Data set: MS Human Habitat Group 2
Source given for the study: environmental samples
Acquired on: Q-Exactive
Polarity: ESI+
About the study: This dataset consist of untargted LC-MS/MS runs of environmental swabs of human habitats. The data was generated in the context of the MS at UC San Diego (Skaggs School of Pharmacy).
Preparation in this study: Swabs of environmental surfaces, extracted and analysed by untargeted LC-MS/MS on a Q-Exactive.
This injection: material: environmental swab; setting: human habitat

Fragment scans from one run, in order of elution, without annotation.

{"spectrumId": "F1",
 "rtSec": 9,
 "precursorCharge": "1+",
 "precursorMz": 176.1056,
 "peak_mz": [82.0539, 83.0616, 85.0847, 86.0249, 87.0452, 88.0220, 91.0550, 93.0457, 94.0539, 95.0616, 107.0867, 108.0696, 117.0712, 121.1026, 133.1030, 134.0715, 135.0793, 135.1400, 149.0974, 176.1053],
 "rel_int": [32, 9, 5, 5, 9, 38, 5, 10, 22, 10, 6, 23, 7, 8, 7, 64, 100, 6, 8, 72]}

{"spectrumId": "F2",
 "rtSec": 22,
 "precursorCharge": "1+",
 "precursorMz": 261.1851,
 "peak_mz": [88.0225, 95.0864, 116.0540, 147.1325, 149.0231, 150.0270, 175.0780, 202.1559, 205.1245, 261.1846],
 "rel_int": [5, 4, 7, 5, 50, 6, 4, 4, 7, 100]}

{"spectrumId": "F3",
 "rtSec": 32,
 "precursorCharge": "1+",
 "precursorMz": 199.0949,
 "peak_mz": [83.0496, 85.0291, 93.0704, 95.0496, 97.0653, 98.0604, 99.0445, 109.0650, 111.0445, 123.0443, 128.9510, 131.9741, 135.0821, 137.0363, 137.0599, 139.0753, 141.0560, 146.9612, 153.1042, 154.0858, 155.0450, 155.0706, 155.9746, 173.0142, 181.0870, 182.0839, 191.0251, 199.0934],
 "rel_int": [16, 23, 20, 50, 18, 18, 32, 23, 21, 19, 26, 27, 22, 16, 24, 20, 21, 16, 18, 24, 17, 20, 15, 27, 16, 19, 22, 100]}

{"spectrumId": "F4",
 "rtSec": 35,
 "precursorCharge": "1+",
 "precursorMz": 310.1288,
 "peak_mz": [84.0450, 85.0295, 91.0556, 97.0291, 99.0455, 120.0810, 123.0456, 127.0405, 130.0513, 132.0808, 136.0758, 147.0452, 165.0546, 166.0863, 178.0888, 180.0896, 182.0811, 202.0890, 222.0634, 239.0899, 244.0996, 246.1122, 251.0911, 264.1231, 265.1289, 282.0963, 292.1180, 293.1230],
 "rel_int": [27, 15, 16, 28, 22, 57, 21, 16, 18, 30, 98, 14, 100, 41, 21, 35, 96, 16, 15, 25, 15, 27, 28, 75, 19, 14, 65, 19]}

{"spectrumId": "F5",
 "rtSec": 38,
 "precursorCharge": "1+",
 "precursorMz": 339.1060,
 "peak_mz": [85.0299, 87.0451, 95.0502, 99.0451, 109.1021, 110.0719, 116.0718, 120.0820, 121.0414, 123.0813, 136.0769, 139.0511, 164.1163, 165.0558, 167.0717, 173.0529, 175.1213, 206.0930, 207.0988, 212.0788, 224.1266, 236.0800, 236.1528, 239.0899, 261.1310, 279.1042, 296.1102, 321.0625],
 "rel_int": [13, 11, 9, 11, 9, 9, 9, 12, 8, 8, 8, 15, 8, 9, 11, 9, 8, 54, 14, 10, 11, 13, 16, 12, 100, 7, 12, 10]}

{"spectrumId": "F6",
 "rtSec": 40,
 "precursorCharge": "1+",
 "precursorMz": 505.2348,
 "peak_mz": [85.0413, 102.0676, 114.0666, 116.0455, 126.0672, 133.0718, 145.0720, 157.0721, 169.0742, 174.1009, 186.1011, 188.0789, 198.1002, 200.0779, 205.1062, 217.1044, 229.1048, 241.1064, 258.1342, 272.1094, 284.1130, 289.1372, 301.1367, 302.1418, 313.1413, 344.1482, 361.1754, 373.1685],
 "rel_int": [5, 24, 38, 27, 4, 38, 100, 84, 7, 15, 15, 8, 5, 25, 6, 62, 47, 5, 4, 41, 8, 33, 58, 5, 14, 16, 19, 26]}

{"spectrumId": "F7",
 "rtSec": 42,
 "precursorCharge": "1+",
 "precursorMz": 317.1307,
 "peak_mz": [84.0820, 85.0407, 86.0969, 101.0358, 102.0676, 102.0925, 118.0627, 127.0766, 130.0613, 133.0738, 145.0718, 157.0512, 157.0738, 161.0670, 167.0718, 173.0671, 216.0754, 245.0986, 259.0906, 259.1153, 273.0694, 317.1345],
 "rel_int": [2, 4, 7, 2, 4, 2, 4, 2, 12, 4, 13, 2, 4, 17, 2, 25, 2, 14, 4, 100, 5, 5]}

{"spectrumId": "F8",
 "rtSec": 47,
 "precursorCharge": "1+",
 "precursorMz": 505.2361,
 "peak_mz": [76.0335, 102.0676, 114.0664, 116.0471, 133.0720, 143.0946, 145.0721, 157.0720, 169.0731, 174.1011, 186.0997, 188.0801, 200.0806, 205.1066, 212.0799, 217.1043, 229.1043, 241.1054, 272.1101, 289.1369, 290.1429, 301.1368, 313.1396, 344.1482, 356.1478, 373.1750, 490.3719],
 "rel_int": [4, 24, 36, 17, 41, 4, 100, 65, 8, 17, 15, 15, 20, 9, 4, 54, 49, 7, 38, 44, 5, 51, 7, 23, 4, 23, 4]}

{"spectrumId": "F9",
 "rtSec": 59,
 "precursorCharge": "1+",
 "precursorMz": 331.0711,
 "peak_mz": [86.0970, 99.0457, 107.0866, 116.0717, 123.0453, 125.0978, 137.0614, 143.1083, 149.0597, 151.0410, 167.0718, 183.0776, 185.0123, 187.1101, 189.0448, 199.0673, 200.1052, 203.0226, 205.0841, 207.0568, 215.0393, 217.0745, 218.0816, 221.0333, 269.1364, 312.1413, 313.1328, 331.0692],
 "rel_int": [24, 6, 6, 6, 6, 22, 15, 21, 76, 6, 7, 4, 23, 6, 5, 35, 5, 100, 7, 5, 5, 64, 6, 58, 10, 4, 34, 29]}

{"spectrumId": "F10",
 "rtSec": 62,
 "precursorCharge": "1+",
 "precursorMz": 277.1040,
 "peak_mz": [81.0346, 81.0710, 87.0451, 88.0405, 95.0501, 97.0662, 99.0454, 107.0866, 113.0609, 114.0925, 125.0612, 140.1077, 149.0130, 149.0252, 153.0925, 158.1192, 179.1082, 187.0966, 188.1027, 203.0242, 204.1239, 212.1282, 213.9248, 221.0354, 225.1151, 230.1416, 236.1516, 259.1149],
 "rel_int": [6, 7, 6, 8, 9, 9, 7, 9, 6, 8, 6, 16, 11, 48, 6, 19, 6, 100, 21, 10, 7, 33, 6, 7, 6, 25, 6, 70]}

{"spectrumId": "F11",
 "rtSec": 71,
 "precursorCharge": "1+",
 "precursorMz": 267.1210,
 "peak_mz": [81.0710, 91.0552, 93.0709, 95.0503, 95.0867, 97.0660, 99.0455, 99.0815, 103.0394, 107.0869, 109.0661, 111.0816, 120.0664, 121.0658, 123.0451, 123.0816, 125.0606, 125.0979, 136.0631, 149.0241, 149.0975, 151.0765, 163.1141, 209.0812, 244.8894, 245.0131, 249.0921, 249.1143],
 "rel_int": [47, 21, 23, 26, 31, 22, 66, 46, 100, 57, 73, 23, 21, 23, 20, 71, 46, 21, 25, 29, 20, 20, 20, 69, 27, 32, 19, 26]}

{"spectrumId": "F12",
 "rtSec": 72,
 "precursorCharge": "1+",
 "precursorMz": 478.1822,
 "peak_mz": [113.0725, 115.0881, 116.0720, 151.0403, 159.0764, 160.0816, 176.1029, 177.1089, 303.0916, 304.0930, 407.1543],
 "rel_int": [10, 7, 2, 6, 100, 7, 75, 3, 11, 2, 2]}

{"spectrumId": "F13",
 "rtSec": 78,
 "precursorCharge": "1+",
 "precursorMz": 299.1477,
 "peak_mz": [81.0710, 87.0404, 87.0454, 89.0611, 93.0712, 95.0506, 99.0451, 109.0658, 116.0718, 123.0816, 127.0761, 133.0871, 137.0614, 139.0764, 141.1034, 145.0736, 151.0403, 151.0772, 175.0771, 198.1487, 219.1048, 219.1244, 229.1579, 241.1083, 249.0724, 251.1287, 281.1411, 299.1464],
 "rel_int": [2, 2, 10, 5, 2, 5, 3, 3, 2, 3, 2, 2, 2, 2, 2, 2, 3, 2, 2, 9, 2, 2, 6, 2, 2, 2, 11, 100]}

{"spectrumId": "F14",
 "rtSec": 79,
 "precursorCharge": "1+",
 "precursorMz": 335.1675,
 "peak_mz": [85.0296, 95.0503, 99.0452, 109.0666, 123.0825, 173.0522, 179.0537, 197.2350, 242.0788, 251.0873, 265.7776, 273.0103, 319.0960, 335.1673],
 "rel_int": [1, 1, 1, 1, 1, 1, 1, 1, 1, 4, 1, 2, 1, 100]}

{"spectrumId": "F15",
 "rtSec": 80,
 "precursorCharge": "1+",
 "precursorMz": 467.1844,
 "peak_mz": [87.0459, 127.0401, 140.0688, 155.0586, 155.0723, 166.0545, 167.0430, 167.0563, 179.0564, 181.0519, 196.0829, 208.0833, 210.0624, 211.0718, 239.0886, 249.1607, 251.0894, 311.1239, 323.1236, 335.1227, 352.1485, 366.1305, 383.1572, 395.1502, 396.1597, 424.1765, 438.1674, 467.1835],
 "rel_int": [1, 2, 2, 1, 7, 3, 3, 12, 6, 7, 5, 9, 2, 2, 3, 6, 3, 9, 8, 2, 2, 3, 3, 21, 5, 11, 6, 100]}

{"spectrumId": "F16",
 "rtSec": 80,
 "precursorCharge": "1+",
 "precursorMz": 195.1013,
 "peak_mz": [81.0705, 83.0504, 89.0603, 91.0557, 93.0703, 95.0496, 95.0861, 99.0443, 105.0713, 107.0495, 107.0858, 109.0652, 121.0662, 121.1027, 123.0807, 131.0856, 133.1028, 135.0442, 135.0804, 137.0597, 149.0960, 151.0395, 151.0754, 153.0910, 177.0908, 179.0698, 179.1089, 195.1039],
 "rel_int": [18, 12, 38, 12, 21, 21, 14, 13, 13, 18, 46, 31, 12, 12, 14, 26, 14, 40, 43, 34, 45, 19, 33, 21, 42, 19, 14, 100]}

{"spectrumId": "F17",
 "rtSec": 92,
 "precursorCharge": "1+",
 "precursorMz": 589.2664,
 "peak_mz": [114.0677, 133.0730, 139.0389, 145.0739, 157.0720, 163.0413, 169.0744, 217.1046, 229.1042, 241.1081, 245.0492, 272.1147, 283.0596, 284.1143, 287.0594, 289.1387, 299.0603, 301.0763, 301.1371, 313.1360, 356.1493, 373.1684, 385.1762, 421.0991, 428.1785, 445.2092, 457.2015, 458.2097],
 "rel_int": [12, 6, 100, 28, 27, 12, 9, 15, 19, 12, 10, 18, 27, 12, 14, 6, 13, 12, 17, 16, 15, 18, 20, 13, 7, 10, 22, 5]}

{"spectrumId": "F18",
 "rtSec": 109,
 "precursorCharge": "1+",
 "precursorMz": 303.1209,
 "peak_mz": [123.0444, 137.0597, 138.0630, 143.1177, 151.0390, 185.1171, 271.0962, 273.1327],
 "rel_int": [2, 100, 9, 3, 5, 9, 3, 2]}

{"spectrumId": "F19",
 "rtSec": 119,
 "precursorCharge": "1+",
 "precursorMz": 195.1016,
 "peak_mz": [79.0549, 89.0603, 91.0547, 93.0704, 95.0496, 95.0860, 99.0444, 105.0702, 107.0495, 107.0859, 109.0652, 123.0806, 125.0599, 131.0872, 133.1013, 135.0441, 135.0805, 137.0598, 137.0962, 149.0962, 151.0387, 151.0754, 163.0753, 167.0701, 177.0906, 179.0704, 179.1064, 195.1040],
 "rel_int": [16, 25, 17, 29, 33, 18, 25, 23, 84, 31, 29, 23, 20, 15, 16, 54, 59, 23, 29, 22, 50, 36, 56, 54, 15, 31, 22, 100]}

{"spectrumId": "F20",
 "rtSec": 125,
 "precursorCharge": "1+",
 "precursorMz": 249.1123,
 "peak_mz": [93.0704, 97.0652, 99.0445, 105.0702, 107.0860, 109.0651, 121.0651, 123.0805, 125.0600, 129.0701, 131.0855, 133.1028, 135.0804, 145.1012, 157.0670, 159.0804, 161.0960, 171.0802, 173.0959, 175.0778, 187.0753, 189.0909, 191.1067, 204.0783, 205.0840, 209.0784, 221.1172, 231.1013],
 "rel_int": [18, 18, 22, 17, 19, 27, 23, 17, 17, 31, 55, 18, 18, 24, 23, 100, 38, 22, 24, 16, 83, 49, 23, 39, 18, 18, 18, 38]}

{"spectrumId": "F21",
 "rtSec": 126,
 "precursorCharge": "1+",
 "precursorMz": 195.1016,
 "peak_mz": [89.0602, 93.0703, 95.0495, 95.0859, 97.0288, 99.0445, 107.0494, 107.0858, 109.0650, 109.1015, 121.0650, 123.0806, 131.0855, 133.1013, 135.0441, 135.0804, 137.0598, 137.0960, 139.0390, 149.0960, 151.0390, 151.1118, 153.0910, 159.0803, 177.0908, 179.0704, 179.1065, 195.1039],
 "rel_int": [18, 34, 24, 17, 18, 24, 23, 42, 33, 18, 17, 19, 21, 17, 18, 100, 25, 40, 22, 40, 24, 18, 29, 18, 45, 18, 22, 75]}

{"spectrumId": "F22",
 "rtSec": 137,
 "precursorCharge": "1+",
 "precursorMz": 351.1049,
 "peak_mz": [81.0711, 85.0659, 93.0713, 95.0504, 95.0867, 97.0662, 99.0444, 101.0610, 107.0868, 109.0651, 111.0819, 119.0868, 121.0664, 123.0441, 123.0821, 125.0612, 129.0525, 131.0867, 135.0821, 137.0613, 137.0972, 147.0818, 147.1184, 149.0976, 165.0928, 277.0730, 293.1407, 351.1048],
 "rel_int": [1, 1, 1, 1, 1, 1, 2, 1, 1, 1, 1, 1, 1, 1, 1, 1, 2, 1, 1, 1, 1, 1, 1, 1, 1, 1, 1, 100]}

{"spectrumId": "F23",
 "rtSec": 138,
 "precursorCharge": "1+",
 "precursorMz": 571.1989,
 "peak_mz": [85.0290, 140.0468, 155.0701, 167.0703, 181.0495, 181.0881, 182.0529, 193.0861, 199.0598, 205.0856, 219.1014, 220.1052, 239.0912, 319.1169, 343.1027],
 "rel_int": [2, 2, 2, 7, 100, 3, 11, 2, 4, 3, 12, 3, 3, 4, 3]}

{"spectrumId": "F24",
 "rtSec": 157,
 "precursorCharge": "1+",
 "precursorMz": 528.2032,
 "peak_mz": [140.0467, 155.0702, 181.0494, 182.0528, 199.0599, 325.0913, 343.1019],
 "rel_int": [2, 4, 100, 11, 8, 8, 6]}

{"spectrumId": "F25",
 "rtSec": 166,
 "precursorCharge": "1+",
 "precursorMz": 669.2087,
 "peak_mz": [81.0340, 107.0493, 117.0700, 145.0646, 167.0701, 168.0735, 173.0596, 174.0629, 187.0751, 190.0622, 191.0679, 203.0700, 205.0857, 206.0890, 217.0857, 218.0890, 219.1013, 235.0960, 236.0997, 247.0962, 251.0464, 265.1066, 315.0856, 330.1093, 331.1149, 351.1223, 383.1483, 401.1588],
 "rel_int": [6, 3, 3, 10, 34, 4, 50, 7, 6, 16, 3, 6, 100, 14, 34, 5, 4, 19, 3, 7, 18, 14, 4, 10, 5, 4, 9, 4]}

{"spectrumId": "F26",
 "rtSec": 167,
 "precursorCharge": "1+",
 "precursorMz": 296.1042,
 "peak_mz": [81.0705, 93.0703, 95.0496, 95.0859, 97.0651, 99.0444, 101.0601, 105.0701, 107.0858, 109.0651, 109.1014, 111.0806, 119.0858, 121.0650, 123.0806, 125.0598, 125.0961, 133.0647, 133.1028, 135.0804, 137.0961, 149.0961, 153.0910, 159.1168, 165.0908, 201.1275, 219.1379, 261.1526],
 "rel_int": [47, 65, 53, 100, 39, 75, 64, 41, 74, 97, 43, 59, 77, 36, 66, 82, 55, 54, 42, 95, 52, 49, 85, 70, 38, 42, 37, 43]}

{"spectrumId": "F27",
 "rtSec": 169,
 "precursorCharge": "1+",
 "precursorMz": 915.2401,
 "peak_mz": [89.0599, 227.0585, 245.0694, 246.0727, 263.0798, 264.0834, 343.0245, 401.0655, 415.1635, 416.1668, 477.0975, 478.1019, 495.1085, 496.1122, 497.1151],
 "rel_int": [2, 24, 100, 9, 64, 7, 2, 2, 57, 13, 22, 6, 65, 17, 2]}

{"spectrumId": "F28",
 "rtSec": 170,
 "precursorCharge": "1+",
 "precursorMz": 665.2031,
 "peak_mz": [89.0599, 181.0492, 227.0584, 245.0693, 246.0728, 263.0798, 264.0833, 415.1634, 416.1668, 417.1661, 477.0972, 495.1084, 496.1114],
 "rel_int": [2, 3, 21, 100, 9, 64, 8, 86, 20, 2, 7, 20, 5]}

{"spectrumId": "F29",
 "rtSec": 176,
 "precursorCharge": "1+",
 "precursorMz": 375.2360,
 "peak_mz": [81.0712, 93.0704, 95.0505, 95.0860, 97.0662, 99.0445, 105.0702, 107.0858, 109.0650, 109.1015, 111.0807, 119.0857, 123.0810, 125.0961, 127.0754, 133.1011, 135.0805, 137.0597, 143.1084, 145.1011, 149.0961, 151.0409, 151.0753, 153.0908, 165.0934, 177.0910, 181.0497, 375.2353],
 "rel_int": [1, 1, 1, 1, 1, 2, 1, 1, 2, 1, 1, 1, 1, 2, 1, 1, 1, 1, 1, 1, 1, 1, 1, 1, 1, 1, 1, 100]}

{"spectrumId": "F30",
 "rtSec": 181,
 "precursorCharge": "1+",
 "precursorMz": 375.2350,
 "peak_mz": [81.0705, 85.0661, 93.0703, 95.0496, 95.0860, 97.0651, 99.0444, 107.0858, 109.0650, 109.1015, 111.0806, 119.0870, 121.1012, 123.0806, 125.0962, 127.1118, 133.1012, 135.0804, 145.1011, 149.0960, 153.0910, 155.1066, 167.1067, 193.1589, 211.1358, 275.2047, 293.2153, 375.2349],
 "rel_int": [5, 3, 5, 5, 5, 4, 9, 6, 6, 4, 5, 4, 4, 6, 8, 4, 4, 5, 4, 6, 5, 4, 4, 3, 5, 6, 5, 100]}

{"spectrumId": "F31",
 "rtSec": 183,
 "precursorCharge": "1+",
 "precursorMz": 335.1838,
 "peak_mz": [81.0704, 93.0704, 95.0496, 95.0859, 97.0652, 99.0445, 101.0601, 105.0701, 107.0858, 109.0287, 109.0651, 109.1015, 114.0917, 119.0858, 121.1015, 123.0807, 125.0962, 131.0855, 133.1028, 135.0804, 145.1010, 149.0961, 151.1116, 153.0931, 161.0962, 207.1410, 221.0816, 335.1888],
 "rel_int": [5, 7, 8, 5, 5, 11, 5, 5, 8, 6, 7, 4, 6, 5, 6, 6, 6, 4, 6, 6, 5, 7, 4, 4, 5, 4, 6, 100]}

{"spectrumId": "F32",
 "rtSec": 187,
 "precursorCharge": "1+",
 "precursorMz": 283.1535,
 "peak_mz": [81.0704, 93.0703, 95.0495, 95.0860, 97.0652, 99.0444, 101.0600, 107.0494, 107.0858, 109.0651, 109.1015, 111.0809, 119.0858, 121.1012, 123.0806, 125.0599, 125.0961, 137.0960, 145.1011, 147.0805, 163.1117, 165.0909, 183.1015, 205.1223, 223.1326, 247.1324, 265.1430, 283.1566],
 "rel_int": [26, 37, 35, 40, 33, 100, 40, 74, 35, 41, 25, 26, 27, 24, 27, 23, 22, 35, 27, 25, 41, 35, 59, 51, 65, 55, 99, 58]}

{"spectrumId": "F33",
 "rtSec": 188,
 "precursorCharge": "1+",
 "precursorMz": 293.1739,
 "peak_mz": [81.0705, 93.0703, 95.0496, 95.0859, 99.0445, 99.0809, 101.0601, 105.0702, 107.0858, 109.0651, 109.1015, 119.0857, 121.1012, 123.0806, 125.0600, 125.0962, 127.0755, 127.1118, 133.1012, 135.0805, 145.1011, 147.1167, 149.0960, 153.0910, 189.1272, 209.1202, 275.1684, 293.1776],
 "rel_int": [41, 57, 37, 65, 100, 37, 68, 41, 89, 51, 43, 48, 37, 54, 37, 72, 37, 48, 43, 59, 36, 35, 52, 91, 34, 45, 35, 93]}

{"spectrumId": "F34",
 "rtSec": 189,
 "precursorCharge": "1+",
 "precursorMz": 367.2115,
 "peak_mz": [81.0703, 83.0498, 93.0704, 95.0496, 95.0861, 97.0651, 99.0444, 101.0599, 107.0869, 109.0652, 109.1015, 111.0807, 123.0805, 125.0597, 125.0962, 133.1012, 135.0804, 137.0961, 145.1012, 149.0961, 165.0903, 181.0498, 183.1019, 331.1956, 335.1825, 349.2005, 350.2020, 367.2094],
 "rel_int": [6, 6, 8, 9, 7, 7, 17, 6, 10, 10, 6, 6, 8, 6, 9, 5, 9, 6, 6, 8, 10, 6, 9, 6, 8, 15, 6, 100]}

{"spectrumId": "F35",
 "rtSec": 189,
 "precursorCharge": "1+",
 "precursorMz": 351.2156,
 "peak_mz": [81.0704, 85.0653, 89.0602, 93.0703, 95.0496, 95.0859, 97.0653, 99.0444, 101.0600, 105.0701, 107.0859, 109.0650, 111.0808, 119.0857, 121.1012, 123.0806, 125.0964, 133.1010, 135.0804, 149.0961, 153.0908, 163.1135, 165.0908, 167.1067, 183.1016, 293.1720, 333.2058, 351.2201],
 "rel_int": [6, 5, 6, 7, 6, 6, 5, 10, 5, 5, 9, 9, 4, 6, 5, 8, 8, 4, 6, 6, 6, 4, 6, 5, 5, 8, 6, 100]}

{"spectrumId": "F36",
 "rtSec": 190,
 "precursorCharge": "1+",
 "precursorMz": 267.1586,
 "peak_mz": [81.0705, 93.0703, 95.0860, 99.0445, 105.0338, 107.0858, 109.0650, 109.1015, 119.0857, 121.1013, 123.0805, 123.1170, 133.1012, 137.0961, 145.1009, 149.0960, 151.0753, 152.0832, 163.1117, 165.0908, 166.0624, 179.1065, 183.1015, 191.1067, 209.1199, 233.1537, 249.1477, 267.1564],
 "rel_int": [30, 24, 29, 35, 25, 28, 27, 24, 28, 26, 46, 24, 23, 23, 28, 24, 46, 39, 23, 24, 30, 24, 64, 24, 23, 35, 37, 100]}

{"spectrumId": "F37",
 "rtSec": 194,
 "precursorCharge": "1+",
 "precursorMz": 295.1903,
 "peak_mz": [81.0713, 93.0714, 95.0507, 95.0871, 99.0456, 105.0715, 107.0872, 109.0664, 109.1029, 111.0820, 119.0872, 121.1029, 123.0822, 125.0615, 125.0979, 127.1135, 133.1030, 145.1032, 149.0982, 153.0931, 163.1140, 167.1091, 205.1023, 207.0996, 209.1205, 237.0908, 277.1847, 295.1942],
 "rel_int": [65, 60, 47, 68, 80, 46, 70, 92, 45, 71, 54, 57, 60, 58, 72, 55, 52, 47, 55, 58, 45, 72, 59, 75, 100, 76, 52, 53]}

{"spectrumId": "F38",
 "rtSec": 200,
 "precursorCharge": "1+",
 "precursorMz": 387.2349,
 "peak_mz": [81.0704, 93.0702, 95.0496, 95.0861, 97.0660, 99.0444, 105.0700, 107.0857, 109.0652, 109.1015, 111.0806, 119.0857, 123.0805, 125.0962, 135.0804, 137.0596, 137.0959, 145.1013, 149.0960, 153.0913, 163.1115, 165.0912, 167.0699, 181.0496, 273.1852, 291.1953, 307.1895, 387.2349],
 "rel_int": [1, 1, 1, 1, 1, 2, 1, 2, 1, 1, 1, 1, 1, 2, 1, 2, 1, 1, 1, 1, 1, 1, 2, 2, 1, 1, 1, 100]}

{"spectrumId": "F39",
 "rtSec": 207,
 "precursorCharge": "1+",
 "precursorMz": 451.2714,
 "peak_mz": [81.0705, 89.0602, 93.0704, 95.0496, 95.0860, 97.0652, 99.0445, 105.0701, 107.0857, 109.0650, 109.1017, 111.0808, 119.0856, 121.0647, 121.1014, 123.0437, 123.0806, 125.0962, 127.0754, 133.0860, 137.0596, 149.0961, 165.0909, 251.1247, 335.1850, 393.2254, 433.2628, 451.2700],
 "rel_int": [4, 7, 4, 4, 5, 3, 6, 3, 6, 5, 3, 3, 3, 3, 3, 3, 4, 7, 3, 4, 6, 3, 3, 4, 6, 5, 6, 100]}

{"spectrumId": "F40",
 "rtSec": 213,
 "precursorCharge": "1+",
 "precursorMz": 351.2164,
 "peak_mz": [81.0705, 93.0702, 95.0859, 99.0444, 101.0601, 107.0859, 109.0650, 109.1015, 111.0808, 119.0857, 121.1014, 123.0805, 125.0598, 125.0961, 135.0802, 145.1012, 149.0960, 153.0909, 165.0907, 167.1066, 183.1016, 189.1273, 195.1015, 209.1171, 251.1246, 293.1739, 333.2111, 351.2144],
 "rel_int": [8, 12, 12, 15, 11, 13, 10, 9, 8, 9, 9, 11, 8, 9, 9, 8, 13, 11, 8, 12, 14, 8, 9, 14, 10, 21, 17, 100]}

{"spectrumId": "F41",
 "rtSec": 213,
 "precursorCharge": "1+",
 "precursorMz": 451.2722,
 "peak_mz": [81.0703, 83.0497, 89.0602, 95.0497, 95.0860, 99.0445, 107.0858, 109.0651, 109.1015, 111.0806, 119.0857, 121.1017, 123.0807, 125.0964, 133.1010, 135.0806, 137.0596, 149.0963, 165.0909, 173.1193, 227.1271, 245.1385, 251.1250, 335.1829, 393.2240, 433.2606, 434.2647, 451.2686],
 "rel_int": [3, 3, 3, 3, 3, 4, 4, 4, 3, 3, 3, 3, 4, 6, 3, 3, 5, 4, 3, 2, 4, 3, 6, 7, 6, 6, 3, 100]}

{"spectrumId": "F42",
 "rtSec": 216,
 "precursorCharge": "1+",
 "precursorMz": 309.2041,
 "peak_mz": [81.0705, 83.0497, 85.0653, 93.0703, 95.0859, 99.0444, 105.0702, 107.0495, 107.0858, 109.0650, 109.1015, 119.0858, 121.1013, 123.0806, 125.0962, 127.0754, 127.1119, 133.0648, 133.1012, 135.0804, 137.0597, 145.1010, 149.0959, 151.1116, 162.0675, 163.1114, 291.2000, 309.2029],
 "rel_int": [39, 33, 40, 49, 44, 82, 40, 49, 54, 47, 45, 38, 46, 65, 54, 37, 36, 39, 42, 33, 49, 34, 37, 34, 39, 46, 63, 100]}

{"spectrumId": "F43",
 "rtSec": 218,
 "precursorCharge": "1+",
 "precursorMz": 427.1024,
 "peak_mz": [75.0446, 89.0602, 117.0912, 149.0232, 150.0265, 205.0493, 206.0527, 223.0598, 279.0858, 280.0894, 427.1021],
 "rel_int": [2, 3, 2, 100, 10, 21, 3, 12, 13, 3, 11]}

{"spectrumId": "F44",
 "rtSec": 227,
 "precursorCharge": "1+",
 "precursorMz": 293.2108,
 "peak_mz": [81.0704, 93.0703, 95.0495, 95.0859, 99.0444, 99.0808, 105.0702, 107.0858, 109.0651, 109.1014, 111.0807, 119.0857, 121.1014, 123.0806, 125.0598, 125.0961, 127.1118, 133.1012, 135.1169, 137.0960, 145.1010, 147.1168, 149.0960, 151.1116, 163.1117, 209.1171, 251.1065, 277.2204],
 "rel_int": [84, 84, 53, 94, 83, 83, 54, 100, 58, 76, 52, 54, 65, 66, 51, 75, 64, 59, 44, 43, 44, 66, 58, 78, 44, 63, 87, 92]}

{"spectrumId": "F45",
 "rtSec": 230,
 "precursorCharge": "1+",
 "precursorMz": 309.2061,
 "peak_mz": [81.0704, 93.0703, 95.0496, 95.0860, 99.0445, 99.0809, 107.0858, 109.0651, 109.1014, 119.0858, 121.1014, 123.0806, 125.0963, 127.1118, 133.1012, 135.0804, 137.0962, 145.1012, 149.0961, 151.1117, 155.1066, 163.1117, 205.1225, 273.1889, 275.2048, 291.2000, 293.2155, 309.2094],
 "rel_int": [57, 72, 43, 75, 96, 56, 98, 49, 83, 51, 58, 80, 87, 54, 44, 49, 49, 43, 58, 72, 45, 48, 41, 43, 45, 100, 45, 94]}

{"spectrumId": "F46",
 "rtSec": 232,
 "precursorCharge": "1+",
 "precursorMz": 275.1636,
 "peak_mz": [81.0705, 83.0497, 83.0861, 87.0446, 93.0704, 95.0860, 105.0703, 107.0859, 109.0652, 109.1016, 115.0393, 119.0858, 121.0650, 121.1015, 123.0806, 131.0856, 133.1013, 135.0805, 135.1167, 145.1012, 147.1169, 149.0961, 161.0961, 173.0961, 191.1065, 197.1325, 230.1175, 257.1533],
 "rel_int": [50, 68, 43, 40, 80, 64, 71, 93, 35, 45, 59, 65, 67, 40, 39, 86, 49, 100, 33, 62, 33, 58, 34, 63, 93, 36, 42, 46]}

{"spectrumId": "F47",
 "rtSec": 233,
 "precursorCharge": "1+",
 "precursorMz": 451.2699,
 "peak_mz": [81.0705, 89.0602, 93.0702, 95.0497, 95.0860, 97.0651, 99.0445, 101.0601, 107.0858, 109.0651, 109.1014, 119.0857, 121.0649, 121.1013, 123.0807, 125.0961, 133.0861, 135.0806, 137.0597, 137.0963, 149.0959, 165.0907, 249.1465, 251.1247, 309.1665, 419.2411, 433.2609, 451.2686],
 "rel_int": [7, 12, 7, 5, 8, 5, 7, 5, 8, 6, 6, 6, 5, 6, 6, 9, 5, 5, 10, 5, 5, 7, 5, 5, 6, 8, 9, 100]}

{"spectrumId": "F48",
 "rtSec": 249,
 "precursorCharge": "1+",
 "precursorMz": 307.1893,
 "peak_mz": [81.0704, 91.0547, 93.0704, 95.0496, 95.0860, 99.0445, 105.0701, 107.0858, 109.0652, 109.1015, 119.0857, 121.0648, 121.1013, 123.0806, 125.0962, 133.1012, 135.0804, 147.1168, 149.0961, 159.1167, 163.1117, 191.1066, 193.1223, 261.1849, 273.1890, 289.1791, 291.1999, 307.1936],
 "rel_int": [74, 41, 65, 38, 89, 75, 43, 64, 45, 57, 54, 40, 57, 62, 41, 47, 45, 39, 43, 47, 45, 52, 49, 57, 40, 81, 86, 100]}

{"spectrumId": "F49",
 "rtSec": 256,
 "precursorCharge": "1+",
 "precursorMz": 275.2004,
 "peak_mz": [79.0549, 81.0704, 91.0547, 93.0703, 95.0859, 105.0703, 107.0858, 109.0651, 109.1017, 119.0858, 121.1012, 131.0856, 133.1013, 135.0804, 135.1169, 145.1011, 147.1168, 149.0961, 149.1324, 159.0804, 159.1168, 161.0960, 161.1325, 163.1116, 171.1189, 171.1378, 173.1323, 257.1893],
 "rel_int": [47, 68, 44, 70, 72, 74, 81, 39, 40, 77, 75, 48, 71, 52, 47, 63, 74, 38, 30, 31, 64, 30, 37, 28, 28, 100, 76, 40]}

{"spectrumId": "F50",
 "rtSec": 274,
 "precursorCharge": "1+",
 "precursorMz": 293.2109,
 "peak_mz": [79.0548, 81.0705, 83.0861, 93.0703, 95.0496, 95.0860, 99.0809, 105.0702, 107.0859, 109.0651, 109.1015, 111.0444, 119.0857, 121.1013, 123.0806, 125.0962, 133.1011, 135.1168, 137.0961, 147.1167, 149.0233, 149.0960, 149.1324, 151.1118, 163.1117, 177.1637, 275.2001, 277.2202],
 "rel_int": [36, 89, 39, 68, 53, 100, 35, 39, 91, 36, 63, 92, 52, 83, 64, 73, 52, 43, 41, 41, 92, 51, 39, 62, 34, 80, 91, 61]}

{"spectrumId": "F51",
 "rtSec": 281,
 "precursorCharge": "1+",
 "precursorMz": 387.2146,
 "peak_mz": [81.0704, 83.0862, 93.0703, 95.0860, 97.1017, 101.0600, 107.0859, 111.0446, 125.0962, 189.1116, 197.0963, 207.1170, 211.1119, 213.1275, 224.1195, 225.1273, 225.1636, 226.1307, 253.1222, 267.1742, 268.1775, 269.1813, 295.1689, 296.1723, 387.2179],
 "rel_int": [3, 2, 3, 4, 3, 2, 3, 2, 4, 2, 3, 2, 2, 7, 4, 36, 2, 7, 6, 100, 27, 2, 39, 11, 6]}
